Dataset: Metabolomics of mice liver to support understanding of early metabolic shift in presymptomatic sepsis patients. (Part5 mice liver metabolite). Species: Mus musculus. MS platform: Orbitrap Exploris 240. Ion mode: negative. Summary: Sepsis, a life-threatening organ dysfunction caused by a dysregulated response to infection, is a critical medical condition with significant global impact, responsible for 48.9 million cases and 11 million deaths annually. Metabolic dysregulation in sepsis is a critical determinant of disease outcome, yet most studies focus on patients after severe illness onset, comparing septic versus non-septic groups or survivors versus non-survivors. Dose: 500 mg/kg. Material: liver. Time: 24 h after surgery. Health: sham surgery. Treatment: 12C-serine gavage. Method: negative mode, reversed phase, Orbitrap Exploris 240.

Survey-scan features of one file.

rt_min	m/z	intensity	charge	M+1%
8.28	447.972	8.0e5	1	25
8.28	142.914	2.4e5	-	-
8.28	119.908	2.0e5	-	-
8.28	470.979	2.0e5	-	-
8.34	211.918	1.3e6	-	-
8.34	227.894	7.0e5	-	-
8.34	158.908	2.1e5	-	-
8.37	472.834	4.9e5	-	-
8.37	540.822	2.3e5	-	-
8.37	183.848	2.2e5	-	-
8.38	394.890	4.2e5	-	-
8.41	343.260	2.9e5	1	19
8.43	234.924	4.7e5	-	-
8.43	328.213	2.0e5	-	-
8.44	235.926	2.2e6	-	-
8.44	100.934	1.8e6	-	-
8.44	167.928	7.2e5	-	-
8.44	213.915	4.0e5	-	-
8.45	123.902	2.1e5	-	-
8.47	177.957	7.5e5	-	-
8.48	239.067	3.8e5	1	13
8.51	265.148	4.0e6	1	12
8.51	125.873	1.3e6	-	-
8.51	148.879	4.3e5	-	-
8.51	203.886	2.5e5	-	-
8.53	238.875	3.1e5	-	-
8.56	297.153	2.2e6	1	17
8.60	135.902	2.3e6	-	-
8.60	225.897	2.1e6	-	-
8.60	221.947	1.6e6	-	-
8.60	215.869	1.4e6	-	-
8.60	137.899	7.4e5	-	-
8.60	144.923	5.8e5	-	-
8.60	205.840	3.1e5	-	-
8.60	169.925	2.4e5	-	-
8.60	279.906	2.2e5	-	-
8.61	145.931	2.2e6	-	-
8.61	125.873	1.4e6	-	-
8.61	217.866	8.8e5	-	-
8.61	127.870	8.8e5	-	-
8.61	224.896	5.0e5	-	-
8.61	201.889	4.2e5	-	-
8.61	248.904	2.9e5	-	-
8.61	207.837	2.7e5	-	-
8.61	157.899	2.4e5	-	-
8.61	289.934	2.3e5	-	-
8.64	192.993	3.6e5	-	-
8.67	206.973	1.0e6	-	-
8.69	313.239	2.3e5	1	18
8.75	145.931	2.1e6	-	-
8.79	556.228	1.9e6	1	58
8.79	102.949	4.0e5	-	-
8.79	548.195	2.6e5	1	44
8.81	411.305	2.5e7	1	27
8.81	457.311	2.2e7	1	29
8.81	112.986	5.3e6	1	2
8.81	823.618	3.5e6	1	50
8.81	525.299	2.7e6	1	31
8.81	479.293	2.1e6	1	30
8.81	447.282	1.4e6	1	28
8.81	474.301	1.4e6	1	24
8.81	511.230	1.0e6	1	32
8.81	845.600	9.8e5	1	58
8.81	723.482	6.9e5	1	48
8.81	876.530	6.9e5	1	68
8.81	547.281	6.6e5	1	33
8.81	470.288	5.7e5	1	29
8.81	536.171	4.6e5	1	52
8.81	552.234	4.0e5	1	42
8.81	540.234	3.8e5	1	34
8.81	912.507	3.7e5	1	73
8.81	693.211	3.1e5	1	32
8.81	579.218	2.9e5	1	28
8.81	923.543	2.8e5	-	-
8.81	421.227	2.4e5	-	-
8.81	559.237	2.4e5	1	47
8.81	559.176	2.2e5	-	-
8.81	410.299	2.0e5	-	-
8.82	68.996	2.6e6	1	1
8.82	625.224	4.9e5	1	37
8.82	657.161	4.4e5	1	28
8.82	132.868	3.1e5	-	-
8.82	541.264	2.7e5	-	-
8.82	615.268	2.1e5	1	24
8.82	403.953	2.0e5	1	16
8.82	624.216	2.0e5	-	-
8.82	725.149	2.0e5	1	32
8.82	456.304	1.9e5	-	-
8.83	546.199	9.1e5	1	36
8.85	309.174	3.7e6	1	16
8.94	532.020	1.4e6	1	37
8.94	521.991	5.3e5	1	41
8.95	311.169	4.4e6	1	18
8.95	379.156	3.0e5	1	17
9.06	353.200	2.1e6	1	17
9.06	408.101	2.0e5	1	19
9.08	436.132	8.4e5	1	24
9.08	472.109	5.1e5	1	19
9.08	393.250	4.1e5	1	26
9.08	495.116	2.5e5	1	22
9.08	459.139	2.1e5	1	35
9.09	446.161	7.5e5	1	21
9.14	443.332	1.9e5	-	-
9.18	421.227	4.3e6	1	23
9.19	397.227	1.2e6	1	20
9.26	68.996	1.6e6	-	-
9.26	441.253	7.5e5	1	23
9.26	398.072	6.6e5	1	21
9.26	408.101	4.3e5	1	21
9.26	421.079	1.9e5	-	-
9.28	100.934	2.1e6	-	-
9.35	485.279	5.1e5	1	26
9.41	293.179	1.9e6	1	15
9.41	529.306	3.2e5	1	26
9.43	393.172	2.6e5	1	24
9.44	325.184	4.4e6	1	19
9.44	529.803	4.5e5	-	-
9.44	482.166	2.9e5	1	27
9.44	492.195	2.6e5	1	30
9.48	573.332	2.2e5	1	31
9.77	125.873	1.4e6	-	-
9.93	337.206	5.8e5	1	18
9.98	596.010	2.0e5	1	44
9.99	606.039	3.7e5	1	56
10.02	339.200	1.9e6	1	20
10.04	328.099	2.8e5	1	14
10.24	381.232	4.3e5	1	19
10.45	425.258	2.2e5	1	25
10.66	112.986	2.8e6	-	-
10.66	529.803	8.3e5	-	-
10.66	352.854	7.7e5	-	-
10.66	200.859	4.3e5	-	-
10.66	101.941	3.4e5	-	-
10.66	515.823	2.7e5	-	-
10.66	338.874	2.3e5	-	-
10.79	100.934	3.1e7	-	-
10.79	144.923	7.3e6	-	-
10.79	200.859	6.9e6	-	-
10.79	145.931	5.4e6	-	-
10.79	101.934	3.3e6	-	-
10.79	129.936	3.0e6	-	-
10.79	352.854	3.0e6	-	-
10.79	529.803	2.8e6	-	-
10.79	115.921	2.4e6	-	-
10.79	132.923	1.7e6	-	-
10.79	98.939	1.6e6	-	-
10.79	173.926	1.2e6	-	-
10.79	515.824	1.1e6	-	-
10.79	116.929	9.4e5	-	-
10.79	85.947	9.4e5	-	-
10.79	145.924	9.1e5	-	-
10.79	183.856	9.0e5	-	-
10.79	338.874	8.5e5	-	-
10.79	102.932	7.3e5	-	-
10.79	99.926	7.1e5	-	-
10.79	130.944	6.8e5	-	-
10.79	158.939	5.3e5	-	-
10.79	527.808	5.1e5	-	-
10.79	212.911	5.0e5	-	-
10.79	420.841	4.7e5	-	-
10.79	134.895	4.6e5	-	-
10.79	202.929	3.5e5	-	-
10.79	130.937	3.2e5	-	-
10.79	83.931	2.6e5	-	-
10.79	219.951	2.2e5	-	-
10.79	262.858	2.2e5	-	-
10.79	241.914	2.1e5	-	-
10.79	525.809	2.0e5	-	-
10.79	184.856	2.0e5	-	-
10.79	131.952	1.9e5	-	-
10.86	125.873	1.5e6	-	-
10.86	529.803	3.6e5	-	-
11.16	102.949	3.6e5	-	-
11.51	125.873	1.5e6	-	-
11.56	112.986	2.7e6	-	-
11.59	132.868	2.9e5	-	-
11.80	102.949	4.0e5	-	-
11.81	135.902	2.8e6	-	-
11.84	125.873	1.5e6	-	-
12.06	112.986	2.7e6	-	-
12.17	135.902	2.6e6	-	-
12.25	132.868	2.8e5	-	-
12.35	125.873	1.4e6	-	-
12.51	125.873	1.4e6	-	-
12.52	100.934	4.2e6	-	-
12.52	144.923	1.6e6	-	-
12.52	200.859	1.0e6	-	-
12.52	529.803	7.9e5	-	-
12.52	352.853	6.8e5	-	-
12.52	101.934	4.5e5	-	-
12.52	115.921	2.9e5	-	-
12.52	212.911	2.9e5	-	-
12.52	183.856	2.9e5	-	-
12.52	515.823	2.4e5	-	-
12.52	99.926	2.1e5	-	-
12.52	98.939	2.0e5	-	-
12.52	338.874	1.9e5	-	-
12.80	135.902	2.7e6	-	-
13.00	454.135	2.9e5	1	24
13.00	464.164	2.7e5	1	26
13.02	112.986	2.7e6	-	-
13.09	200.859	2.3e5	-	-
13.16	123.902	2.7e5	-	-
13.22	100.934	9.3e6	-	-
13.22	200.859	7.0e6	-	-
13.22	529.803	3.5e6	-	-
13.22	144.923	3.4e6	-	-
13.22	352.854	2.6e6	-	-
13.22	515.823	1.3e6	-	-
13.22	101.934	1.0e6	-	-
13.22	183.856	9.4e5	-	-
13.22	338.874	7.9e5	-	-
13.22	527.808	7.1e5	-	-
13.22	212.911	6.6e5	-	-
13.22	115.921	6.4e5	-	-
13.22	99.926	4.2e5	-	-
13.22	98.939	4.2e5	-	-
13.22	145.924	4.0e5	-	-
13.22	116.929	3.9e5	-	-
13.22	134.895	3.2e5	-	-
13.22	500.785	3.0e5	-	-
13.22	350.858	2.8e5	-	-
13.22	241.914	2.4e5	-	-
13.22	262.858	2.4e5	-	-
13.22	184.856	2.3e5	-	-
13.22	158.939	2.1e5	-	-
13.22	219.951	1.9e5	-	-
13.62	135.902	2.9e6	-	-
13.80	112.986	2.5e6	-	-
14.12	112.986	2.5e6	-	-
14.14	200.859	1.2e6	-	-
14.14	132.923	2.8e5	-	-
14.21	100.934	1.6e7	-	-
14.21	144.923	3.6e6	-	-
14.21	101.934	1.8e6	-	-
14.21	200.859	1.7e6	-	-
14.21	115.921	1.1e6	-	-
14.21	352.854	9.0e5	-	-
14.21	85.947	8.7e5	-	-
14.21	98.939	7.9e5	-	-
14.21	529.803	5.3e5	-	-
14.21	116.929	5.3e5	-	-
14.21	132.923	5.2e5	-	-
14.21	99.926	4.4e5	-	-
14.21	145.924	4.0e5	-	-
14.21	102.932	3.8e5	-	-
14.21	183.856	3.4e5	-	-
14.21	134.895	3.3e5	-	-
14.21	130.937	2.9e5	-	-
14.21	515.823	2.4e5	-	-
14.21	338.874	2.4e5	-	-
14.21	212.911	2.3e5	-	-
14.21	83.931	1.9e5	-	-
14.33	135.902	3.2e6	-	-
14.35	68.996	1.4e6	-	-
14.41	464.164	2.0e5	-	-
14.42	112.986	3.1e6	-	-
14.42	412.192	5.9e5	1	31
14.42	474.193	3.6e5	1	24
